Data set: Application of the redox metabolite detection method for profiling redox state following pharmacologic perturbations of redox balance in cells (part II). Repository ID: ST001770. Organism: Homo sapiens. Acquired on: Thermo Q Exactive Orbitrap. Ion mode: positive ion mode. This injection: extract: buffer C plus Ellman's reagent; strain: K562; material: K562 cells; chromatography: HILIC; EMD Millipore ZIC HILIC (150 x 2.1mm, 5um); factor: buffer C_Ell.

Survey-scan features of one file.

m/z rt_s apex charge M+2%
74.096 190 2.5e7 - -
97.076 190 2.7e6 - -
79.021 192 2.7e8 - -
355.062 192 2.7e7 1 4
284.196 192 1.2e6 - -
144.982 192 1.2e6 - -
290.122 194 1.8e6 1 -
79.021 197 1.4e8 - -
477.949 197 5.1e6 1 17
118.086 197 1.5e6 - -
79.021 199 1.3e8 - -
74.096 205 1.7e7 - -
79.021 207 8.2e7 - -
124.087 210 4.2e6 - -
185.092 210 2.6e6 1 -
353.115 212 1.6e7 1 2
377.144 212 1.8e6 1 -
232.154 214 2.2e7 1 1
309.126 214 1.7e6 1 -
137.046 214 1.2e6 - -
170.081 216 9.3e7 1 1
152.070 216 9.3e6 1 -
79.021 218 6.0e7 - -
474.008 220 4.9e7 1 12
687.213 220 2.2e6 - -
445.977 222 1.8e8 1 12
878.875 222 5.5e6 1 34
873.919 222 2.4e6 1 31
410.939 222 1.8e6 - -
168.065 224 5.0e6 1 -
466.906 224 3.1e6 1 19
74.096 227 1.5e7 - -
150.055 227 1.8e6 - -
79.021 229 4.4e7 - -
450.932 229 1.5e7 1 12
74.096 231 1.3e7 - -
846.903 231 2.3e6 1 29
335.105 233 6.9e7 1 4
446.009 233 1.1e6 - -
74.096 241 9.7e6 - -
124.087 241 3.9e6 - -
74.096 248 9.9e6 - -
136.061 248 1.2e6 - -
443.039 250 1.9e6 - -
442.036 256 1.1e7 - -
290.122 256 2.0e6 1 -
136.062 258 2.0e7 1 -
218.138 267 1.8e7 1 -
417.996 267 1.3e6 - -
396.979 267 1.2e6 - -
414.027 269 3.7e6 - -
79.021 271 8.3e6 - -
415.007 273 1.2e8 - -
114.066 273 3.4e7 1 -
417.003 273 9.6e6 - -
378.968 273 6.9e6 - -
117.085 273 6.8e6 1 -
414.034 273 4.6e6 - -
413.976 273 4.5e6 - -
413.967 273 2.0e6 - -
120.080 275 2.4e6 - -
79.021 277 8.2e6 - -
414.005 280 7.3e8 - -
415.999 280 5.8e7 - -
809.976 280 1.4e7 1 24
220.117 282 2.5e8 1 1
202.107 282 5.5e6 1 -
184.096 282 1.7e6 - -
418.008 282 1.2e6 - -
198.087 284 2.2e7 1 -
245.095 284 7.2e6 1 -
413.982 284 2.8e6 - -
353.115 286 1.6e8 1 4
309.126 286 1.7e7 1 4
687.213 286 4.4e6 1 9
562.057 286 3.3e6 1 -
160.042 286 3.2e6 - -
398.976 286 2.2e6 - -
166.078 286 1.1e6 - -
166.086 288 1.7e8 1 -
120.081 288 1.1e8 1 -
176.113 288 1.3e7 - -
129.104 288 6.6e6 - -
172.106 288 5.1e6 1 -
126.101 288 2.8e6 - -
103.054 288 2.5e6 1 -
149.059 288 1.8e6 1 -
131.049 288 1.3e6 - -
337.030 288 1.2e6 - -
171.076 290 3.3e6 1 -
166.079 290 1.1e6 - -
124.087 294 3.8e6 - -
146.081 294 1.5e6 1 -
294.154 297 1.9e6 1 -
141.066 301 1.7e6 - -
74.096 303 7.2e6 - -
418.960 305 2.1e7 1 8
814.932 305 8.4e6 1 23
434.934 305 2.6e6 - -
132.102 307 1.4e6 - -
112.050 309 1.2e6 - -
74.096 311 8.0e6 - -
86.096 311 4.2e6 - -
141.066 311 3.1e6 1 -
124.087 314 3.9e6 - -
142.062 314 1.4e6 - -
528.073 316 2.0e6 1 8
133.105 318 6.5e6 - -
209.092 320 4.2e6 1 -
836.913 320 1.5e6 1 27
192.065 320 1.3e6 1 -
86.096 322 4.4e7 - -
133.105 322 9.5e6 1 -
139.119 322 4.2e6 - -
171.112 322 3.7e6 1 -
761.586 322 2.1e6 1 -
136.062 322 1.9e6 1 -
132.098 322 1.5e6 - -
132.096 322 1.2e6 - -
259.103 329 1.3e6 1 -
162.076 331 2.0e6 - -
74.096 335 7.6e6 - -
204.123 337 9.7e7 1 1
162.076 337 8.4e6 - -
112.050 341 1.4e6 - -
127.061 344 1.0e7 - -
133.105 344 7.3e6 - -
130.086 344 1.3e6 - -
86.096 346 4.1e7 1 -
132.102 348 1.2e8 - -
86.096 350 4.4e7 1 -
79.021 350 3.9e6 - -
139.119 350 3.3e6 - -
124.087 350 3.2e6 - -
118.081 352 1.5e6 - -
118.082 352 1.2e6 - -
118.086 354 2.2e8 1 -
119.089 354 1.3e7 1 -
235.165 354 2.7e6 1 -
150.058 356 8.2e6 - -
118.091 356 1.4e6 1 74
150.058 363 4.3e7 - -
155.054 365 1.2e7 1 -
133.072 365 3.7e6 1 -
130.050 365 2.2e6 - -
133.032 367 8.4e6 1 4
151.061 367 2.4e6 1 5
152.054 367 2.1e6 1 -
188.070 369 2.2e7 1 1
205.097 369 2.1e7 1 -
156.072 369 3.2e6 - -
104.053 369 2.1e6 1 5
192.050 369 1.9e6 1 -
227.079 369 1.6e6 1 -
199.107 369 1.5e6 - -
138.048 369 1.2e6 - -
216.134 372 1.9e6 - -
687.213 376 1.7e6 1 11
335.105 378 1.1e7 1 4
219.097 380 4.8e6 1 -
241.079 382 3.9e6 1 -
653.103 385 7.3e6 1 14
141.066 385 4.3e6 - -
280.138 385 2.1e6 1 -
255.108 385 1.9e6 1 -
123.055 385 1.5e6 - -
675.084 385 1.3e6 1 -
130.050 387 7.2e7 1 1
388.986 387 8.5e6 1 -
367.004 387 7.6e6 1 8
259.092 387 5.9e6 - -
132.102 387 4.1e6 - -
84.044 387 3.6e6 - -
211.069 387 1.4e6 - -
404.960 387 1.3e6 - -
189.087 389 1.3e6 1 -
204.134 391 3.5e6 1 -
148.060 393 2.2e6 1 -
139.050 395 6.1e6 1 -
74.096 395 5.8e6 - -
205.118 395 2.8e6 1 -
228.097 398 2.9e6 1 -
152.056 398 2.3e6 - -
160.017 398 1.8e6 - -
205.082 398 1.5e6 1 -
227.086 400 4.6e6 1 -
148.097 402 2.2e6 1 -
157.061 402 1.9e6 1 -
191.102 402 1.4e6 1 -
104.070 404 2.2e6 1 -
170.092 406 6.2e6 - -
124.087 408 3.6e6 - -
118.086 411 2.2e7 - -
72.081 411 3.9e6 - -
187.107 411 1.3e6 1 -
182.048 411 1.2e6 1 -
130.086 411 1.1e6 - -
170.092 413 1.5e7 - -
118.086 415 4.1e7 1 -
72.081 415 7.2e6 1 -
